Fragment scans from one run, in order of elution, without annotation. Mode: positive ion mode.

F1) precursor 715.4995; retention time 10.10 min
m/z, abundance
117.095, 999
712.474, 978
712.143, 938
175.137, 796
447.294, 664
711.808, 605
389.254, 577
505.333, 562
679.460, 528
621.419, 507
563.378, 497
99.084, 468
233.179, 421
712.808, 417
653.412, 383
133.090, 380
711.456, 376
115.079, 373
157.127, 360
483.304, 357
425.265, 330
595.370, 314
186.127, 310
454.285, 295
409.269, 290
438.288, 285
541.349, 285
713.143, 271

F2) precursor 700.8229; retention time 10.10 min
m/z, abundance
697.803, 999
697.469, 773
117.095, 639
175.137, 554
698.138, 450
447.293, 450
698.460, 427
505.335, 344
563.379, 328
621.417, 319
679.462, 299
389.253, 292
233.178, 290
99.084, 275
157.126, 266
115.080, 259
433.280, 248
609.383, 244
667.422, 236
490.313, 234
519.337, 229
133.090, 212
695.459, 204
697.128, 204
438.292, 192
467.310, 182
377.218, 180
461.296, 180

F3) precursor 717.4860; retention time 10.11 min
m/z, abundance
717.485, 999
563.378, 91
117.095, 90
447.295, 85
621.418, 83
175.137, 76
505.334, 76
389.254, 74
679.464, 74
483.307, 70
454.284, 60
425.266, 55
133.089, 54
711.451, 54
409.269, 53
157.126, 51
512.325, 48
438.292, 45
233.177, 44
653.410, 42
570.369, 41
99.085, 39
186.129, 38
177.117, 37
467.314, 37
380.248, 36
680.465, 36
448.298, 36

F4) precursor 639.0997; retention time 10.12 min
m/z, abundance
639.100, 999
447.295, 81
389.253, 65
563.378, 60
621.420, 59
505.336, 59
117.095, 54
482.315, 45
424.276, 40
593.386, 39
419.264, 38
453.296, 38
409.270, 35
477.304, 35
175.137, 34
535.347, 34
395.254, 32
361.223, 32
99.085, 31
366.232, 30
313.201, 30
438.292, 26
380.250, 26
186.127, 26
467.312, 25
371.241, 25
511.340, 24

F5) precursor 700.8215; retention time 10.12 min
m/z, abundance
697.802, 999
697.465, 944
117.094, 844
175.136, 765
447.295, 663
698.137, 643
621.420, 585
563.377, 551
505.334, 529
389.253, 510
679.460, 500
233.178, 418
133.090, 391
698.459, 387
667.423, 376
157.126, 360
99.084, 359
609.380, 350
403.251, 348
519.334, 345
697.131, 343
377.217, 338
490.315, 310
432.273, 308
461.294, 299
151.089, 299
551.339, 297
491.316, 274

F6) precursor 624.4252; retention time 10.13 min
m/z, abundance
624.424, 999
447.295, 74
621.418, 64
505.336, 62
389.254, 60
563.377, 49
607.404, 48
433.279, 46
431.280, 43
491.320, 41
117.094, 38
375.237, 37
489.325, 33
402.260, 32
460.304, 31
175.136, 30
331.212, 27
549.362, 26
409.270, 24
518.344, 23
313.199, 23
467.307, 23
622.423, 22
373.240, 21
448.298, 21
431.785, 20
371.243, 20
608.410, 19

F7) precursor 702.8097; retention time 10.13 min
m/z, abundance
702.807, 999
699.721, 112
447.294, 107
117.095, 89
505.337, 87
699.970, 85
175.137, 78
679.460, 73
563.376, 73
699.472, 71
389.251, 70
621.417, 62
461.291, 59
490.315, 58
157.126, 55
432.272, 53
438.289, 53
548.356, 52
409.271, 48
700.224, 47
99.085, 47
667.425, 47
380.250, 46
519.335, 43
133.090, 43
609.386, 42
377.217, 41
403.251, 41

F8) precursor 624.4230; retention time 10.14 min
m/z, abundance
624.424, 999
447.296, 74
389.254, 64
621.416, 63
563.375, 53
505.334, 53
431.281, 53
433.278, 51
607.402, 48
491.322, 45
402.261, 38
549.362, 37
117.096, 37
373.241, 36
460.301, 32
375.238, 31
622.421, 31
438.289, 31
489.318, 29
313.199, 29
331.211, 27
409.269, 27
175.136, 26
467.312, 24
371.242, 24
460.801, 23
564.378, 21
157.108, 20

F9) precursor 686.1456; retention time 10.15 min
m/z, abundance
683.126, 999
682.789, 786
117.094, 746
447.293, 679
683.458, 664
175.136, 571
505.334, 511
679.460, 475
563.377, 447
389.254, 439
682.449, 376
621.418, 363
157.125, 350
681.440, 337
497.321, 334
233.178, 323
683.794, 313
623.398, 303
449.275, 295
682.697, 291
391.230, 273
682.947, 271
439.279, 269
477.303, 266
565.357, 255
99.084, 251
410.258, 247
526.340, 243

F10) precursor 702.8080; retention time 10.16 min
m/z, abundance
702.808, 999
699.722, 112
447.293, 106
699.973, 102
117.095, 90
621.418, 88
505.335, 87
563.377, 85
461.290, 76
389.252, 74
490.312, 71
679.459, 70
699.471, 69
403.249, 61
409.268, 61
432.271, 55
175.137, 55
233.177, 54
490.815, 51
438.288, 51
377.215, 50
467.310, 48
700.226, 46
380.246, 45
374.230, 45
133.089, 45
680.461, 43
667.423, 43

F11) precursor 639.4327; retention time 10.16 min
m/z, abundance
639.433, 999
447.292, 108
621.416, 93
505.332, 92
389.250, 90
424.275, 85
563.371, 84
175.136, 73
477.304, 73
395.252, 67
117.094, 67
419.257, 64
380.247, 61
593.390, 59
511.333, 54
331.211, 54
453.294, 53
482.316, 50
409.268, 48
366.231, 44
371.243, 43
448.298, 42
157.125, 41
233.175, 40
361.223, 39

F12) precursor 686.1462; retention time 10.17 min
m/z, abundance
117.095, 999
447.293, 871
682.792, 813
505.337, 801
683.127, 719
621.417, 682
679.463, 647
389.253, 638
563.380, 604
175.136, 584
681.443, 552
682.453, 511
449.273, 509
99.085, 489
623.398, 470
683.461, 456
468.301, 445
391.234, 443
439.281, 422
409.269, 398
157.126, 387
233.179, 387
497.324, 378
526.341, 377
115.080, 377
565.356, 370
410.259, 358
507.316, 309

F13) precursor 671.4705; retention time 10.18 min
m/z, abundance
668.451, 999
668.118, 670
668.787, 635
117.095, 440
447.295, 404
563.380, 360
505.335, 327
669.117, 325
621.418, 322
389.252, 299
175.136, 298
637.414, 261
669.444, 236
157.125, 229
233.178, 226
405.248, 218
115.079, 209
463.289, 202
446.288, 197
504.330, 186
579.370, 182
347.207, 182
475.310, 180
99.085, 176
669.935, 173
438.291, 170
521.329, 168
593.385, 168

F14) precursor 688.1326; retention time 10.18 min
m/z, abundance
688.133, 999
447.294, 93
117.095, 88
505.336, 85
679.459, 83
389.252, 78
468.301, 77
621.421, 75
175.136, 75
439.280, 74
563.378, 69
681.441, 65
438.289, 60
497.323, 58
410.258, 54
449.273, 51
526.345, 51
409.267, 48
391.230, 46
380.250, 46
313.202, 45
157.126, 45
439.782, 41
467.311, 40
623.401, 39
565.357, 39
507.316, 39
381.238, 38

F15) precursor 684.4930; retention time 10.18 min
m/z, abundance
682.452, 999
682.789, 799
682.120, 635
117.095, 518
447.293, 513
505.335, 505
175.137, 403
389.252, 397
621.420, 381
679.458, 375
563.378, 353
681.445, 321
468.303, 314
439.282, 283
682.698, 264
410.262, 244
409.269, 240
391.231, 238
526.342, 228
157.126, 227
497.326, 226
623.399, 225
233.178, 218
467.313, 203
438.292, 203
565.360, 198
380.248, 196
555.362, 194

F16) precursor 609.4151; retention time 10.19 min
m/z, abundance
609.415, 999
447.295, 91
505.335, 81
389.253, 75
563.378, 66
409.268, 46
467.312, 44
438.289, 43
117.095, 43
380.249, 39
313.202, 34
175.136, 33
496.330, 29
448.297, 28
331.211, 27
351.226, 27
233.178, 27
506.338, 25
371.245, 23
525.351, 22
409.771, 22
496.834, 21
390.258, 19
467.813, 18
438.789, 16
157.126, 15
342.221, 15
564.379, 15

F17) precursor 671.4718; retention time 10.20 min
m/z, abundance
117.095, 999
447.294, 794
505.333, 768
668.453, 746
621.421, 701
563.377, 661
175.136, 634
389.253, 602
668.786, 559
637.413, 542
668.119, 540
446.290, 472
405.248, 439
99.085, 430
475.310, 420
521.331, 418
463.289, 384
417.268, 351
504.330, 341
438.292, 335
669.436, 335
579.373, 334
157.125, 320
347.206, 319
388.245, 312
467.307, 311
87.049, 305
233.179, 297

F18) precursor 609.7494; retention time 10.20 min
m/z, abundance
609.750, 999
505.337, 86
447.295, 86
389.255, 74
563.377, 72
438.291, 52
409.270, 41
380.248, 37
467.310, 36
117.094, 35
175.136, 32
371.242, 31
313.202, 28
496.333, 27
429.284, 26
448.297, 24
331.211, 23
186.127, 22
564.380, 22
233.179, 21
351.230, 21
467.812, 21
554.373, 20
438.794, 19
525.352, 19
506.339, 17
409.770, 17
496.831, 16

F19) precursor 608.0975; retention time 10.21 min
m/z, abundance
447.296, 999
563.376, 815
505.336, 798
389.253, 667
409.270, 500
438.291, 461
467.313, 433
117.094, 346
331.211, 310
175.138, 308
380.249, 302
496.335, 295
506.341, 295
313.201, 290
525.351, 260
371.242, 255
564.381, 248
186.127, 233
409.773, 224
448.297, 211
604.743, 199
390.257, 191
605.410, 188
438.798, 185
467.809, 183
496.836, 176
605.076, 162
233.179, 157

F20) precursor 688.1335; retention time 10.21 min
m/z, abundance
688.134, 999
447.296, 119
505.335, 107
389.254, 95
439.280, 84
117.095, 84
563.377, 82
679.462, 82
175.138, 72
621.419, 72
468.302, 71
410.259, 70
497.324, 66
526.346, 65
681.444, 64
391.233, 63
438.289, 61
381.240, 61
380.247, 59
409.270, 54
177.117, 48
371.244, 48
467.311, 48
449.273, 46
555.366, 45
99.084, 45
496.334, 45
233.178, 44

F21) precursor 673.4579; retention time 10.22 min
m/z, abundance
673.458, 999
447.295, 111
505.337, 104
563.377, 93
621.419, 80
389.252, 79
475.309, 67
409.268, 65
446.287, 65
117.095, 65
417.265, 62
388.245, 59
175.136, 57
504.330, 57
405.246, 56
671.691, 53
671.944, 51
438.293, 49
533.351, 46
637.413, 45
380.248, 44
579.373, 43
446.790, 43
463.290, 40
359.222, 39
417.769, 39
371.243, 38
347.206, 38

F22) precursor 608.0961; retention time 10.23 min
m/z, abundance
447.293, 999
389.254, 936
505.334, 881
563.376, 724
438.289, 495
117.095, 490
467.310, 402
409.269, 356
313.202, 321
331.210, 318
380.249, 301
496.329, 298
448.298, 279
175.136, 268
506.338, 267
438.793, 240
371.241, 232
525.353, 222
409.772, 215
390.256, 207
564.379, 200
496.833, 178
186.128, 174
467.812, 169
233.177, 162
351.730, 162
351.228, 155
554.374, 149

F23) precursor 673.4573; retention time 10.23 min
m/z, abundance
673.457, 999
447.292, 115
505.335, 108
389.253, 90
621.419, 82
475.309, 82
563.378, 81
446.286, 77
117.095, 74
409.270, 71
637.412, 71
504.328, 67
417.265, 67
405.247, 60
438.288, 58
463.289, 57
380.247, 52
579.372, 52
175.135, 51
347.207, 49
671.943, 48
388.244, 48
533.350, 47
467.310, 46
671.694, 41
313.201, 41
446.789, 40
671.438, 39

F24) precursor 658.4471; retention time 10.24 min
m/z, abundance
658.447, 999
447.294, 85
505.334, 66
621.418, 65
389.252, 63
175.136, 57
117.095, 56
563.377, 56
651.427, 52
395.253, 46
419.263, 44
477.305, 44
424.274, 43
482.316, 37
453.295, 37
409.269, 37
361.221, 36
535.343, 35
438.292, 34
467.310, 33
593.383, 32
313.200, 32
371.243, 31
511.332, 30
99.084, 30
380.248, 30
115.079, 29
540.359, 29

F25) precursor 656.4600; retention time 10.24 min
m/z, abundance
653.440, 999
653.775, 826
447.293, 717
117.094, 681
505.336, 573
389.254, 562
621.418, 559
654.111, 517
175.136, 506
477.305, 482
419.262, 460
424.275, 443
563.374, 432
651.430, 423
593.386, 402
409.269, 395
535.344, 391
654.442, 386
453.294, 380
482.316, 351
438.290, 346
157.127, 298
511.338, 289
395.254, 284
115.079, 280
361.217, 270
313.202, 268
467.314, 261

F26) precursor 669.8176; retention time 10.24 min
m/z, abundance
447.293, 999
505.335, 861
389.252, 841
621.419, 829
668.113, 734
117.094, 700
563.376, 660
446.286, 644
667.444, 643
667.777, 604
175.137, 590
475.309, 549
233.178, 507
405.248, 495
504.326, 481
438.288, 461
417.265, 459
637.413, 452
409.269, 422
579.369, 409
521.335, 402
463.289, 387
380.247, 367
347.207, 358
533.349, 344
467.309, 339
157.126, 330
331.213, 329

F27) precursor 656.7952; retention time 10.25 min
m/z, abundance
447.293, 999
389.252, 857
117.095, 849
505.334, 799
563.376, 782
621.416, 694
653.773, 686
477.302, 625
653.440, 623
651.431, 622
419.265, 615
175.136, 564
453.297, 511
593.390, 500
424.274, 490
654.110, 481
361.220, 457
535.345, 438
482.316, 419
409.269, 415
395.252, 371
331.213, 352
438.288, 347
496.333, 315
467.312, 308
99.085, 304
448.298, 299
115.079, 295

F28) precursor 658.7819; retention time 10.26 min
m/z, abundance
658.782, 999
447.293, 119
389.253, 91
621.419, 89
505.335, 86
117.094, 80
424.275, 79
419.262, 79
563.376, 79
453.293, 73
651.430, 69
380.248, 64
175.136, 64
438.289, 62
482.316, 61
395.254, 60
409.269, 57
477.305, 56
511.337, 51
361.222, 49
366.231, 46
467.308, 45
535.343, 45
593.388, 43
351.226, 43
540.359, 40
371.243, 40
496.334, 37

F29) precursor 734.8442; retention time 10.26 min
m/z, abundance
731.827, 999
731.490, 898
117.095, 632
732.158, 615
175.137, 503
447.293, 362
505.332, 355
621.420, 335
99.084, 326
731.146, 325
732.495, 316
389.253, 301
563.373, 295
233.178, 294
157.126, 287
115.079, 268
133.089, 259
87.048, 249
679.458, 244
483.307, 211
425.264, 210
711.448, 205
186.127, 203
723.484, 199
512.326, 197
681.437, 181
496.329, 173
177.116, 167

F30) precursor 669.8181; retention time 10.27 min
m/z, abundance
667.443, 999
667.779, 926
668.115, 908
447.292, 853
117.095, 736
621.417, 691
505.334, 653
389.250, 635
563.376, 553
446.286, 523
405.247, 492
175.137, 463
475.309, 425
637.413, 411
409.270, 396
438.291, 380
417.267, 378
521.332, 366
463.289, 361
579.369, 353
380.249, 337
504.330, 323
347.206, 311
388.244, 307
331.211, 282
233.178, 267
475.809, 261
313.200, 251

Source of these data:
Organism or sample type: Mus musculus
Acquired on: impact
Sample: health: Chagas disease (infected); infection phase: post; latitude and longitude as deposited: 32.84 N, 117.26 W; material: feces; treatment: Trypanosoma cruzi infection (CL+Luc); extract: 50% methanol; method: LC-MS C18 positive ESI, maXis Impact; time: day 14 post-infection
Keywords: Chagas, fecal, Trypanosoma cruzi
